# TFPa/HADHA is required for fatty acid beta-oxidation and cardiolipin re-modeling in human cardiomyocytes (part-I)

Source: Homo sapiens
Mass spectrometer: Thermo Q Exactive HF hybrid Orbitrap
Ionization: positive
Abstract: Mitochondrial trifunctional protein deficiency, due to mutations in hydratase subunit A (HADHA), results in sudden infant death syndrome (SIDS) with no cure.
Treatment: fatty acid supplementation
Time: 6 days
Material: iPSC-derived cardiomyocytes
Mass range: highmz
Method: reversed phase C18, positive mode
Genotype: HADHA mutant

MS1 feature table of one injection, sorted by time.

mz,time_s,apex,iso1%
1579.252,374,1.1e5,-
1939.889,374,8.8e4,-
1555.118,374,8.0e4,-
1616.195,374,7.9e4,95
1512.627,374,7.1e4,166
1955.890,374,6.2e4,-
1575.213,374,4.1e4,-
1535.625,374,2.0e5,70
1540.608,374,1.3e5,-
1599.249,374,1.2e5,69
1937.395,374,1.1e5,-
1939.392,374,8.4e4,114
1607.249,374,8.2e4,67
1941.916,374,7.5e4,116
1574.180,374,6.0e4,-
1968.418,374,4.5e4,-
1962.414,374,4.5e4,-
1610.213,374,3.4e4,-
1563.106,375,1.8e5,-
1556.156,375,3.0e5,102
1566.078,375,2.1e5,-
1547.616,375,9.8e4,109
1557.607,375,8.1e4,-
1945.398,375,8.1e4,102
1951.395,375,7.9e4,112
1951.886,375,7.7e4,71
1958.902,375,6.9e4,69
1563.623,375,6.0e4,-
1552.637,375,5.3e4,-
1961.897,375,5.0e4,114
1567.618,375,4.9e4,117
1577.164,375,4.9e4,-
1969.892,375,4.7e4,-
1974.381,375,4.5e4,-
1977.881,375,4.3e4,-
1620.231,375,3.8e4,156
1972.381,375,3.7e4,-
1977.368,375,3.7e4,-
1983.882,375,3.6e4,-
1993.387,375,3.6e4,-
1570.111,376,2.4e5,100
1584.089,376,7.0e4,87
1963.402,376,4.5e4,98
1964.399,376,4.0e4,126
1966.902,376,5.6e4,103
1581.613,376,4.5e4,-
1970.409,376,4.2e4,89
1980.887,376,4.1e4,93
1576.619,376,4.0e4,-
1986.905,376,3.4e4,-
1592.092,376,1.5e5,97
1385.866,376,1.3e5,85
1578.119,376,1.3e5,106
1574.153,376,1.0e5,-
1600.096,376,8.1e4,105
1651.059,376,5.2e4,68
1976.897,376,4.7e4,-
1570.618,376,4.6e4,94
1578.619,376,4.4e4,-
1973.902,376,4.3e4,110
1970.900,376,4.1e4,116
1988.903,376,3.7e4,-
1608.094,376,3.7e4,89
1599.142,376,3.6e4,-
1207.055,376,3.6e4,62
1207.995,376,3.5e4,81
1658.061,376,3.4e4,-
1978.396,376,3.3e4,127
1584.177,376,5.2e4,-
1613.156,376,3.5e4,-
1291.865,377,7.6e4,67
1584.155,377,5.0e4,-
1537.167,377,4.6e4,-
1309.813,379,3.4e5,72
1247.840,379,8.8e4,67
1367.772,379,5.5e4,79
1303.797,379,4.4e4,69
1389.128,380,4.3e4,96
1530.217,381,5.9e4,-
1598.153,381,9.0e4,76
1589.147,381,4.4e4,-
1642.101,381,3.6e4,101
1567.181,381,3.5e4,-
1684.085,381,3.3e4,122
1570.124,381,1.1e5,-
1627.124,381,9.4e4,-
1607.147,381,5.2e4,-
1560.662,381,3.3e4,-
1529.215,382,1.4e5,-
1572.157,382,1.2e5,83
1542.177,382,4.4e4,62
1550.183,382,1.9e5,76
1596.125,382,8.5e4,102
1586.150,382,4.9e4,-
1522.123,382,4.3e4,83
1588.265,382,4.2e4,90
1616.094,382,4.0e4,-
1561.180,382,3.3e5,62
1582.156,382,2.2e5,97
1604.136,382,1.6e5,84
